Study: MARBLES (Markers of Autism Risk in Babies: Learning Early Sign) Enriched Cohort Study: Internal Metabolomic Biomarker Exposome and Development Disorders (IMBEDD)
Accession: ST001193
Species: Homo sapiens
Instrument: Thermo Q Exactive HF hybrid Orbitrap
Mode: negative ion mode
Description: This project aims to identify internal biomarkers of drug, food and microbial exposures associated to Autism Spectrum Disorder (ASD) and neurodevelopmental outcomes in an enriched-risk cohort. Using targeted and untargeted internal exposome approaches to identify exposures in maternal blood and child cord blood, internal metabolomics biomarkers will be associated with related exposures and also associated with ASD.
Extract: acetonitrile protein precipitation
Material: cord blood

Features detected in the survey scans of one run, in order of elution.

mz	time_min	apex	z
118.918	4.23	3.5e4	-
459.648	4.23	2.2e4	-
117.189	4.23	2.1e5	-
349.239	4.23	9.5e4	-
117.206	4.23	9.3e4	-
117.170	4.23	6.9e4	-
184.771	4.23	2.4e4	-
244.983	4.23	2.2e4	-
285.065	4.24	5.9e4	-
777.588	4.24	4.1e4	-
184.773	4.24	3.8e4	-
117.209	4.24	5.1e5	-
117.230	4.24	2.2e5	-
750.570	4.24	1.2e5	-
228.970	4.25	4.2e4	-
304.237	4.25	4.8e4	-
423.261	4.25	3.5e4	-
117.190	4.25	1.6e5	-
661.529	4.25	1.1e5	-
339.195	4.25	1.0e5	-
291.210	4.25	4.5e4	-
293.249	4.25	4.3e4	-
530.302	4.25	3.5e4	-
155.038	4.25	3.3e4	-
117.191	4.26	1.2e5	-
464.315	4.26	1.0e5	-
117.233	4.26	9.8e4	-
751.573	4.26	2.2e4	-
511.474	4.26	4.7e5	1
323.221	4.26	2.8e5	1
117.231	4.26	2.3e5	-
117.188	4.26	1.2e5	-
101.061	4.26	7.7e4	-
587.518	4.26	6.9e4	-
419.284	4.26	5.4e4	-
533.456	4.26	4.4e4	-
217.108	4.26	2.5e4	-
117.207	4.27	3.0e5	-
117.187	4.27	1.3e5	-
337.237	4.27	6.4e4	-
157.087	4.27	8.2e4	-
117.929	4.27	7.9e4	-
117.216	4.27	7.0e4	-
219.016	4.27	3.9e4	-
1274.334	4.27	3.8e4	-
254.145	4.27	2.3e4	-
117.188	4.28	1.7e5	-
156.005	4.28	5.4e4	-
468.840	4.28	5.2e4	-
142.021	4.28	3.8e4	-
117.210	4.28	4.8e5	-
195.139	4.28	3.5e4	-
88.040	4.29	4.1e4	-
114.056	4.29	2.8e4	-
167.056	4.29	2.7e4	-
117.210	4.29	4.8e5	-
117.231	4.29	1.9e5	-
172.998	4.29	4.2e4	-
885.554	4.29	6.4e5	1
141.017	4.29	4.5e5	-
401.291	4.29	3.0e5	-
415.307	4.29	1.9e5	1
538.351	4.29	4.2e4	-
588.332	4.29	3.7e4	-
388.334	4.29	3.1e4	-
256.262	4.29	3.0e4	-
835.538	4.29	2.8e4	-
181.072	4.29	2.7e4	-
405.305	4.30	3.3e4	-
878.596	4.30	3.1e4	-
119.046	4.30	3.0e4	-
556.319	4.30	2.8e4	-
218.964	4.30	2.7e4	-
117.189	4.30	1.7e5	-
117.205	4.30	6.2e4	-
172.958	4.30	5.6e4	-
122.976	4.30	3.6e4	-
117.207	4.31	1.1e5	-
524.336	4.31	1.0e5	-
232.668	4.31	4.0e4	-
106.023	4.31	3.4e4	-
377.270	4.31	3.7e5	1
842.596	4.31	6.0e4	-
453.298	4.31	4.9e4	-
818.595	4.31	4.2e4	-
119.046	4.31	3.2e4	-
118.918	4.31	3.0e4	-
89.040	4.31	2.6e4	-
611.528	4.32	1.6e5	1
402.295	4.32	9.2e4	-
303.246	4.32	8.3e4	-
841.585	4.32	6.4e4	-
404.310	4.32	6.3e4	-
830.594	4.32	4.7e4	1
777.588	4.32	4.5e4	-
405.287	4.32	4.5e4	-
852.580	4.32	4.2e4	-
473.364	4.32	3.4e4	-
151.061	4.32	5.8e4	-
141.990	4.32	3.6e4	-
137.025	4.32	3.2e4	-
269.212	4.32	2.9e4	-
89.040	4.32	2.5e4	-
117.214	4.32	2.0e5	-
427.253	4.32	1.0e5	-
311.456	4.32	5.0e4	-
843.600	4.32	3.7e4	-
117.230	4.33	1.8e5	-
117.207	4.33	1.8e5	-
117.189	4.33	1.7e5	-
284.257	4.33	5.1e4	-
117.210	4.34	4.7e5	-
537.489	4.35	3.6e5	1
117.231	4.35	2.0e5	-
776.585	4.35	1.2e5	-
350.240	4.35	8.1e4	-
861.555	4.35	5.8e4	-
329.261	4.35	4.8e5	1
687.545	4.35	1.4e5	-
379.234	4.35	1.1e5	-
117.205	4.35	9.9e4	-
802.600	4.35	8.6e4	1
585.488	4.35	6.7e4	-
379.227	4.35	3.4e4	-
244.983	4.35	2.4e4	-
117.190	4.36	2.8e5	-
317.226	4.36	1.6e5	1
117.169	4.36	1.1e5	-
142.983	4.36	1.0e5	-
207.012	4.36	5.7e4	-
366.214	4.36	2.9e4	-
110.536	4.36	2.5e4	-
117.231	4.36	3.2e5	-
142.991	4.36	4.9e4	-
1274.358	4.36	3.3e4	-
280.252	4.36	3.1e4	-
244.305	4.36	7.9e4	-
342.274	4.37	4.4e5	-
117.213	4.37	3.5e5	-
363.252	4.37	1.1e5	-
688.548	4.37	8.3e4	-
282.517	4.37	4.6e4	-
349.237	4.37	3.9e5	-
117.208	4.37	1.4e5	-
365.211	4.37	1.2e5	-
816.580	4.37	9.6e4	-
328.148	4.37	3.6e4	-
279.989	4.37	3.5e4	-
299.081	4.37	2.2e4	-
130.957	4.38	6.6e4	-
449.277	4.38	5.2e4	-
114.934	4.38	3.1e4	-
207.014	4.38	2.9e4	-
227.087	4.38	2.4e4	-
243.496	4.38	2.4e4	-
117.190	4.38	2.1e5	-
468.840	4.38	1.0e5	-
117.215	4.38	8.5e4	-
185.077	4.38	5.2e4	-
208.373	4.38	2.6e4	-
117.211	4.39	5.7e5	-
122.976	4.39	4.8e4	-
117.206	4.39	1.1e5	-
171.139	4.39	7.4e4	-
161.046	4.39	5.4e4	-
185.119	4.39	4.7e4	-
117.232	4.39	2.1e5	-
280.252	4.39	3.7e4	-
343.277	4.39	3.7e4	-
803.604	4.40	4.4e4	-
213.071	4.40	6.4e4	-
156.005	4.40	6.0e4	-
88.040	4.40	4.3e4	-
280.237	4.40	4.2e4	-
224.062	4.40	3.6e4	-
117.232	4.41	1.8e5	-
117.191	4.41	1.5e5	-
101.025	4.41	8.8e4	-
117.212	4.41	2.8e5	-
817.583	4.41	4.6e4	-
129.092	4.41	4.3e4	-
231.082	4.41	3.5e4	-
281.191	4.41	2.7e4	-
94.981	4.42	1.4e5	-
156.999	4.42	9.0e4	-
158.061	4.42	5.0e4	-
538.351	4.42	4.1e4	-
478.347	4.42	7.9e4	-
87.009	4.42	5.2e4	-
625.543	4.42	5.0e4	-
391.298	4.42	4.4e4	-
199.134	4.42	4.3e4	-
856.609	4.42	4.2e4	-
492.363	4.42	4.0e4	-
379.263	4.42	3.6e4	-
869.615	4.42	3.6e4	-
843.600	4.42	3.4e4	-
146.025	4.42	3.3e4	-
606.379	4.42	3.0e4	-
530.302	4.42	2.9e4	-
